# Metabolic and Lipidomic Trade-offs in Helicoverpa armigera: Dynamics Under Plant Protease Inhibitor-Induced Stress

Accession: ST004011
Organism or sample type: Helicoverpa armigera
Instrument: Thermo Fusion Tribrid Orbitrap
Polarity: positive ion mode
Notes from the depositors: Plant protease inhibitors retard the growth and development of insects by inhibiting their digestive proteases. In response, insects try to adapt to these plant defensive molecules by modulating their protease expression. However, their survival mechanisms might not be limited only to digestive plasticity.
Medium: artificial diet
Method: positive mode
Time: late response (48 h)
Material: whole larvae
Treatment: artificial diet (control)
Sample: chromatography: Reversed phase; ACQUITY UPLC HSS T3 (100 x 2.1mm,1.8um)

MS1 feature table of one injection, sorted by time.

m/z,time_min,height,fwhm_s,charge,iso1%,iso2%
353.3415,8.09,2.9e5,32,1,25,-
370.3681,8.09,1.0e5,16,1,22,-
379.3572,8.12,5.4e4,16,-,-,-
668.5106,8.15,9.0e4,43,1,40,-
415.3572,8.15,5.7e4,13,-,-,-
674.4775,8.15,4.4e4,11,1,49,-
442.3529,8.18,1.9e5,13,1,28,-
645.4973,8.18,1.4e5,21,1,36,-
428.3849,8.18,5.6e4,55,-,-,-
514.5391,8.24,1.9e5,15,-,-,-
476.3737,8.24,8.6e4,13,1,33,-
507.3660,8.24,6.1e4,17,-,-,-
340.3574,8.27,3.2e5,17,1,23,-
463.3784,8.27,1.0e5,17,1,27,-
1007.6661,8.30,9.8e4,19,-,-,-
1197.3353,8.30,8.2e4,17,-,-,-
642.4370,8.30,5.9e4,10,-,-,-
513.5357,8.34,5.9e5,17,-,-,-
679.5264,8.34,2.2e5,17,1,33,-
454.4619,8.34,1.6e5,15,1,24,-
454.4983,8.34,1.5e5,13,1,34,-
1011.6176,8.34,1.1e5,17,1,76,-
367.3571,8.34,7.5e4,26,-,-,-
1027.5910,8.34,6.4e4,10,-,-,-
492.8847,8.34,5.9e4,18,-,-,-
624.8478,8.34,5.8e4,19,-,-,-
555.8560,8.34,5.3e4,43,-,-,-
429.4052,8.34,4.7e4,31,-,-,-
515.5424,8.34,4.6e4,13,-,-,-
584.5622,8.34,4.3e4,18,-,-,-
437.3239,8.37,1.6e5,15,-,-,-
566.8890,8.37,1.1e5,22,-,-,-
375.3234,8.37,8.7e4,8,-,-,-
634.8765,8.37,8.7e4,28,-,-,-
465.3712,8.37,8.7e4,13,-,-,-
487.6507,8.37,7.6e4,19,-,-,-
556.8603,8.37,7.3e4,90,-,-,-
481.3267,8.37,7.2e4,30,-,-,-
484.5170,8.37,5.4e4,8,-,-,-
489.3935,8.37,5.3e4,10,-,-,-
429.0890,8.40,6.8e4,26,-,-,-
702.8640,8.40,6.6e4,21,-,-,-
424.8971,8.40,5.6e4,26,-,-,-
334.3034,8.40,4.7e4,97,-,-,-
657.4706,8.40,4.3e4,21,-,-,-
412.3787,8.40,4.2e4,23,-,-,-
947.5033,8.43,2.6e5,63,1,48,22
484.4999,8.43,2.2e5,17,-,-,-
462.3949,8.43,1.9e5,13,1,36,-
446.1194,8.43,1.9e5,327,-,-,-
484.4406,8.43,1.9e5,15,1,42,-
288.9220,8.43,1.6e5,101,-,-,-
435.3470,8.43,1.5e5,9,-,-,-
586.4687,8.43,1.1e5,13,-,-,-
485.4419,8.43,1.1e5,13,-,-,-
621.4714,8.43,7.9e4,11,-,-,-
484.5115,8.43,7.6e4,17,-,-,-
469.5102,8.43,7.5e4,15,-,-,-
881.7578,8.43,6.6e4,15,1,56,-
1197.6688,8.43,6.0e4,21,3,112,-
631.4926,8.43,5.1e4,17,-,-,-
717.5539,8.43,4.6e4,39,-,-,-
460.4153,8.46,7.6e5,15,1,33,7
575.4678,8.46,6.4e5,11,1,37,-
613.4430,8.46,6.0e5,7,1,49,-
705.5422,8.46,5.3e5,15,1,45,-
785.5163,8.46,4.8e5,7,-,-,-
637.4422,8.46,4.3e5,7,-,-,-
756.5637,8.46,4.0e5,9,1,41,-
737.5187,8.46,3.8e5,7,1,56,-
761.5188,8.46,3.7e5,7,1,58,-
727.5243,8.46,3.7e5,7,1,43,-
423.3042,8.46,3.4e5,11,1,23,-
783.5741,8.46,3.4e5,11,-,-,-
745.5237,8.46,3.4e5,9,1,49,-
822.5635,8.46,3.2e5,9,1,53,-
638.4997,8.46,3.2e5,13,1,49,-
595.4941,8.46,2.8e5,9,1,34,-
785.5900,8.46,2.4e5,17,-,-,-
485.4548,8.46,2.3e5,17,-,-,-
732.5637,8.46,2.2e5,17,1,42,-
608.4889,8.46,2.1e5,17,1,40,-
1098.8345,8.46,2.1e5,7,1,69,-
759.5022,8.46,2.0e5,7,1,54,-
729.5406,8.46,2.0e5,7,1,61,-
589.4445,8.46,2.0e5,9,1,47,-
787.4148,8.46,1.9e5,11,1,46,-
876.8031,8.46,1.8e5,15,1,46,-
741.5522,8.46,1.8e5,11,1,34,-
1006.6623,8.46,1.8e5,19,-,-,-
425.3779,8.46,1.7e5,11,1,25,-
484.5055,8.46,1.6e5,15,-,-,-
652.5151,8.46,1.6e5,28,1,38,-
840.5744,8.46,1.6e5,7,-,-,-
989.9208,8.46,1.6e5,6,-,-,-
780.5534,8.46,1.5e5,9,1,52,-
597.4497,8.46,1.5e5,9,1,40,-
522.3566,8.46,1.4e5,13,1,32,-
315.2531,8.46,1.3e5,15,-,-,-
311.1854,8.46,1.1e5,17,-,-,-
638.5362,8.46,1.1e5,11,-,-,-
788.6182,8.46,1.1e5,17,-,-,-
593.4783,8.46,1.1e5,22,1,41,-
484.4354,8.46,1.0e5,13,-,-,-
520.3400,8.46,1.0e5,17,-,-,-
701.5097,8.46,1.0e5,11,-,-,-
445.2880,8.46,9.6e4,19,-,-,-
754.5484,8.46,9.5e4,13,-,-,-
820.5480,8.46,9.4e4,11,-,-,-
751.5212,8.46,9.4e4,9,-,-,-
643.4550,8.46,9.3e4,13,-,-,-
631.4547,8.46,9.1e4,13,-,-,-
557.4578,8.46,8.6e4,15,-,-,-
631.4346,8.46,8.6e4,7,-,-,-
573.4518,8.46,8.6e4,11,-,-,-
313.2375,8.46,8.4e4,13,-,-,-
280.2353,8.46,7.6e4,22,-,-,-
715.5360,8.46,7.5e4,11,-,-,-
900.8029,8.46,7.5e4,17,-,-,-
626.4999,8.46,7.4e4,11,-,-,-
407.3678,8.46,7.1e4,11,-,-,-
365.1056,8.46,6.9e4,43,-,-,-
484.5266,8.46,6.9e4,15,-,-,-
936.7137,8.46,6.5e4,9,-,-,-
920.7200,8.46,6.4e4,11,-,-,-
614.4998,8.46,6.3e4,9,-,-,-
774.5289,8.46,5.2e4,15,-,-,-
582.5460,8.46,5.1e4,24,-,-,-
623.5082,8.46,5.0e4,21,-,-,-
1008.6695,8.46,4.9e4,17,-,-,-
619.4557,8.46,4.8e4,13,-,-,-
1059.4551,8.46,4.7e4,54,-,-,-
775.5335,8.46,4.5e4,9,-,-,-
327.2532,8.46,4.2e4,72,-,-,-
932.6260,8.50,9.7e5,9,1,54,-
615.3688,8.50,8.3e5,13,1,40,10
639.4581,8.50,7.4e5,6,1,33,-
820.6078,8.50,4.8e5,13,1,46,18
719.5079,8.50,4.2e5,7,1,51,-
312.3262,8.50,3.3e5,17,1,26,-
794.5924,8.50,3.2e5,7,1,49,13
816.5759,8.50,3.1e5,20,1,45,-
666.5313,8.50,3.0e5,15,1,42,-
703.5249,8.50,3.0e5,7,1,47,-
937.5816,8.50,2.4e5,9,1,81,-
552.4711,8.50,2.2e5,55,1,24,-
969.4854,8.50,1.8e5,48,1,53,-
874.7868,8.50,1.3e5,21,1,80,-
700.4918,8.50,1.3e5,11,-,-,-
384.3839,8.50,1.2e5,11,-,-,-
790.5603,8.50,1.1e5,15,1,62,-
640.5161,8.50,1.1e5,20,-,-,-
806.5918,8.50,1.1e5,7,1,43,-
628.5152,8.50,9.9e4,9,-,-,-
633.4712,8.50,8.9e4,15,-,-,-
577.4453,8.50,8.9e4,11,-,-,-
741.4906,8.50,7.7e4,11,-,-,-
723.5418,8.50,7.6e4,9,-,-,-
691.5132,8.50,7.0e4,15,-,-,-
591.4987,8.50,6.5e4,21,-,-,-
660.4266,8.50,6.2e4,7,-,-,-
606.4724,8.50,5.9e4,22,-,-,-
624.4841,8.50,5.8e4,13,-,-,-
611.4284,8.50,5.7e4,7,-,-,-
275.2006,8.50,5.5e4,28,-,-,-
922.7355,8.50,4.7e4,35,-,-,-
848.7709,8.50,4.4e4,15,-,-,-
572.4888,8.50,4.3e4,7,-,-,-
850.7875,8.50,4.2e4,13,-,-,-
484.4574,8.53,9.3e5,13,1,34,-
714.5524,8.53,4.4e5,11,1,42,-
668.5472,8.53,4.2e5,22,1,52,-
681.5423,8.53,3.3e5,26,1,42,-
663.5318,8.53,1.7e5,15,1,43,-
966.6652,8.53,1.6e5,21,1,89,-
647.4871,8.53,1.0e5,17,1,57,-
664.5162,8.53,9.9e4,20,-,-,-
991.4673,8.53,9.7e4,46,1,55,-
642.5316,8.53,8.7e4,9,-,-,-
872.7719,8.53,6.1e4,13,-,-,-
811.5485,8.53,4.5e4,26,2,80,-
579.4894,8.53,4.4e4,18,-,-,-
376.2979,8.56,1.2e5,7,-,-,-
391.4049,8.56,5.8e4,31,-,-,-
490.2822,8.56,4.8e4,13,-,-,-
586.5413,8.59,1.0e5,15,-,-,-
422.2948,8.59,6.2e4,13,-,-,-
955.5709,8.62,5.7e5,13,1,64,21
321.3153,8.62,4.0e5,13,1,24,-
961.6525,8.62,1.4e5,9,-,-,-
788.6901,8.62,1.2e5,15,-,-,-
962.6753,8.62,1.2e5,7,1,84,-
303.3047,8.62,7.1e4,15,-,-,-
1007.5841,8.62,6.1e4,11,-,-,-
306.8522,8.62,5.3e4,63,-,-,-
533.4572,8.62,5.0e4,16,-,-,-
766.7083,8.65,7.3e5,11,1,63,15
395.3675,8.65,3.5e5,13,1,30,-
772.5499,8.65,2.3e5,30,1,39,-
484.4940,8.65,2.3e5,15,1,24,-
766.4662,8.65,1.8e5,24,1,46,-
789.6940,8.65,1.1e5,13,-,-,-
879.7215,8.65,1.1e5,11,1,59,-
322.3107,8.65,9.2e4,13,-,-,-
669.4710,8.65,7.0e4,26,-,-,-
767.5222,8.65,6.3e4,22,-,-,-
451.3553,8.65,5.5e4,13,-,-,-
654.5313,8.65,4.9e4,26,-,-,-
927.5351,8.68,2.8e5,37,1,48,-
310.3105,8.68,4.5e4,51,-,-,-
673.5027,8.71,6.5e5,22,1,46,9
768.5139,8.71,3.6e5,9,1,47,-
510.4886,8.71,2.1e5,26,1,38,-
580.4345,8.71,1.1e5,16,1,28,-
431.1932,8.71,1.1e5,11,-,-,-
874.5456,8.71,9.4e4,16,1,67,-
635.5004,8.71,8.7e4,24,1,49,-
730.5028,8.71,7.2e4,22,1,40,-
605.4657,8.71,6.8e4,15,-,-,-
789.5348,8.71,5.8e4,18,2,94,-
714.5081,8.71,5.0e4,26,-,-,-
898.5456,8.71,4.3e4,22,-,-,-
707.5579,8.74,6.6e5,26,1,45,-
647.5131,8.74,6.1e5,15,1,36,9
740.5681,8.74,3.9e5,16,1,57,12
756.5186,8.74,2.0e5,20,1,58,-
584.4892,8.74,1.4e5,35,1,44,-
415.1469,8.74,6.7e4,7,-,-,-
486.4306,8.74,5.4e4,11,-,-,-
383.3522,8.74,4.4e4,20,-,-,-
419.3159,8.77,4.3e5,35,1,35,-
553.4838,8.77,9.9e4,26,1,44,-
768.0237,8.77,5.4e4,29,-,-,-
732.5472,8.77,4.7e4,59,-,-,-
294.2145,8.77,4.4e4,76,-,-,-
642.4371,8.77,4.1e4,7,-,-,-
671.4870,8.80,2.2e5,29,1,47,-
661.5160,8.80,1.4e5,16,1,49,-
734.5790,8.80,1.0e5,15,1,36,-
447.3473,8.80,9.3e4,26,-,-,-
806.4978,8.80,9.0e4,16,-,-,-
745.5079,8.80,7.1e4,18,2,68,-
723.4953,8.80,5.7e4,24,2,90,-
574.3778,8.83,9.5e5,13,1,34,7
591.4045,8.83,1.7e5,9,1,29,-
454.4985,8.83,1.5e5,13,1,36,-
679.5264,8.83,1.4e5,20,-,-,-
296.2302,8.83,1.3e5,33,-,-,-
469.3294,8.83,4.4e4,38,-,-,-
579.3333,8.83,4.3e4,15,-,-,-
468.4779,8.86,6.7e5,15,1,32,5
705.5423,8.86,2.1e5,16,-,-,-
740.5236,8.86,1.6e5,22,1,58,-
423.2856,8.86,9.3e4,16,-,-,-
689.5472,8.89,4.7e5,13,1,43,10
297.2789,8.89,4.6e5,15,1,19,-
441.2978,8.89,3.0e5,31,1,32,-
579.4996,8.89,2.9e5,22,1,42,-
265.2527,8.89,1.1e5,13,-,-,-
761.5989,8.89,8.8e4,16,-,-,-
743.5679,8.89,6.5e4,15,-,-,-
409.3300,8.89,6.5e4,22,-,-,-
600.5570,8.89,5.6e4,18,-,-,-
701.4821,8.89,5.5e4,31,-,-,-
507.4203,8.89,5.0e4,16,-,-,-
806.4743,8.89,4.8e4,11,-,-,-
403.3549,8.92,3.7e5,13,1,27,-
536.5043,8.92,3.2e5,15,1,42,-
826.5393,8.92,2.4e5,15,1,55,15
398.3994,8.92,1.7e5,15,1,27,-
618.5462,8.92,6.1e4,11,1,50,-
365.3779,8.92,4.2e4,11,-,-,-
687.5315,8.95,7.3e5,11,1,44,55
393.3365,8.95,1.2e5,13,1,26,-
659.5135,8.95,1.0e5,27,1,44,-
709.5138,8.95,7.8e4,13,1,44,41
571.4941,8.95,7.5e4,18,-,-,-
398.3451,8.98,3.0e5,15,1,38,8
786.5293,8.98,1.6e5,11,1,56,-
936.6207,8.98,1.2e5,11,1,59,-
778.5604,8.98,1.1e5,9,1,43,-
420.4050,8.98,4.7e4,28,-,-,-
670.4687,9.01,1.3e5,13,1,45,-
745.5865,9.01,5.7e4,20,-,-,-
941.5760,9.01,4.9e4,13,-,-,-
424.8972,9.01,4.8e4,59,-,-,-
679.4690,9.01,4.1e4,29,2,97,-
597.5096,9.05,1.9e5,29,1,31,-
716.5681,9.05,1.9e5,15,1,46,-
752.5233,9.05,1.6e5,18,1,45,-
760.4926,9.05,1.3e5,13,1,60,-
500.4678,9.05,1.1e5,24,1,38,-
820.6073,9.08,4.2e5,16,1,53,14
475.4303,9.08,9.0e4,15,-,-,-
676.4923,9.08,7.7e4,22,1,50,-
498.4886,9.11,9.9e5,18,1,34,6
802.5393,9.11,4.6e5,16,1,55,-
445.3679,9.11,1.2e5,13,1,33,-
485.3605,9.11,7.2e4,18,-,-,-
493.4407,9.11,6.9e4,13,1,51,-
533.4332,9.11,6.8e4,15,-,-,-
488.3947,9.11,6.6e4,17,-,-,-
528.4782,9.11,5.4e4,9,-,-,-
505.4256,9.11,5.1e4,11,-,-,-
551.4676,9.14,6.8e5,55,-,-,-
547.5201,9.14,1.3e5,13,1,37,-
702.8643,9.14,6.8e4,52,-,-,-
649.5280,9.14,6.1e4,15,-,-,-
777.5507,9.14,5.9e4,33,-,-,-
775.4332,9.14,4.6e4,46,-,-,-
691.5632,9.14,4.2e4,18,-,-,-
591.4602,9.17,5.8e5,29,1,36,6
610.4684,9.17,2.7e5,15,1,40,-
505.2903,9.17,1.8e5,11,1,29,-
615.4239,9.17,1.1e5,13,-,-,-
522.3172,9.17,7.2e4,11,-,-,-
431.3884,9.17,7.1e4,11,-,-,-
633.4500,9.17,6.2e4,31,-,-,-
354.3732,9.17,5.8e4,22,-,-,-
721.5235,9.17,4.5e4,16,-,-,-
742.5838,9.20,4.6e5,13,1,47,12
736.4922,9.20,4.0e5,15,1,42,11
637.5153,9.20,1.7e5,13,1,39,-
747.5392,9.20,1.5e5,15,1,42,17
463.3785,9.20,8.4e4,18,-,-,-
707.4455,9.20,7.6e4,39,-,-,-
760.5506,9.20,7.4e4,44,1,51,-
599.4288,9.20,7.1e4,15,1,43,-
874.5451,9.20,6.1e4,18,-,-,-
312.1654,9.20,5.6e4,118,-,-,-
477.3943,9.20,4.8e4,22,-,-,-
747.6020,9.20,4.4e4,17,-,-,-
442.4047,9.23,3.2e5,11,1,36,-
407.3884,9.23,3.0e5,13,1,32,-
488.4465,9.23,1.9e5,29,1,35,-
516.4415,9.23,1.7e5,13,1,36,-
595.4122,9.23,1.6e5,13,1,31,-
362.9265,9.23,1.3e5,101,-,-,-
528.4393,9.23,1.1e5,15,-,-,-
506.4567,9.23,1.1e5,13,-,-,-
667.4163,9.23,9.9e4,11,1,34,-
573.4302,9.23,9.8e4,11,-,-,-
339.3047,9.23,9.5e4,9,-,-,-
634.8768,9.23,9.5e4,61,-,-,-
325.2891,9.23,7.2e4,11,-,-,-
582.4733,9.23,6.3e4,33,-,-,-
729.5800,9.23,6.2e4,13,-,-,-
257.2264,9.23,5.4e4,7,-,-,-
547.4352,9.23,4.7e4,28,-,-,-
600.5569,9.23,4.6e4,9,-,-,-
631.5280,9.23,4.6e4,9,-,-,-
758.4737,9.23,4.4e4,15,-,-,-
725.5573,9.23,4.3e4,26,-,-,-
879.5601,9.23,4.3e4,11,-,-,-
529.4366,9.26,4.9e5,15,1,44,11
541.5672,9.26,4.6e5,13,1,37,-
540.4272,9.26,2.1e5,15,1,36,-
424.4152,9.26,8.3e4,13,-,-,-
479.5302,9.26,7.9e4,11,-,-,-
991.7737,9.26,5.9e4,7,1,80,-
489.8164,9.26,5.2e4,30,-,-,-
772.5948,9.26,4.2e4,26,-,-,-
434.3067,9.29,1.5e5,11,-,-,-
800.5224,9.29,1.1e5,15,1,45,-
366.3732,9.29,8.8e4,15,-,-,-
649.5157,9.29,6.1e4,13,-,-,-
885.4682,9.29,4.6e4,11,-,-,-
758.5344,9.32,2.8e5,22,1,42,-
850.5452,9.32,1.9e5,13,1,47,-
653.4421,9.32,1.9e5,13,1,42,-
429.3512,9.32,1.2e5,11,-,-,-
900.5612,9.32,1.1e5,11,-,-,-
724.4899,9.32,8.1e4,20,-,-,-
770.5348,9.32,7.7e4,18,1,49,-
697.4796,9.32,7.1e4,9,-,-,-
577.4455,9.32,4.7e4,31,-,-,-
555.8561,9.32,4.5e4,55,-,-,-
715.5399,9.32,4.3e4,13,-,-,-
649.5026,9.35,8.4e5,20,1,37,8
644.5474,9.35,3.0e5,15,1,54,-
631.4808,9.35,2.2e5,9,1,33,-
615.3688,9.35,1.5e5,31,1,49,-
619.4810,9.35,1.1e5,20,-,-,-
698.5000,9.35,1.1e5,13,-,-,-
732.5186,9.35,1.1e5,18,-,-,-
407.2907,9.35,9.7e4,17,-,-,-
609.5094,9.35,8.2e4,22,-,-,-
917.4403,9.35,5.2e4,13,-,-,-
606.5099,9.35,4.3e4,28,-,-,-
652.5154,9.38,7.4e4,24,-,-,-
589.4833,9.38,6.1e4,28,-,-,-
621.3938,9.38,4.6e4,62,-,-,-
789.6210,9.38,4.1e4,39,-,-,-
368.3889,9.41,9.6e5,15,1,25,-
670.5630,9.41,7.6e5,20,1,39,9
642.5313,9.41,3.4e5,15,1,41,-
876.5609,9.41,2.4e5,26,1,61,17
720.5421,9.41,2.1e5,13,1,43,-
876.8032,9.41,1.8e5,7,-,-,-
726.5087,9.41,1.0e5,17,-,-,-
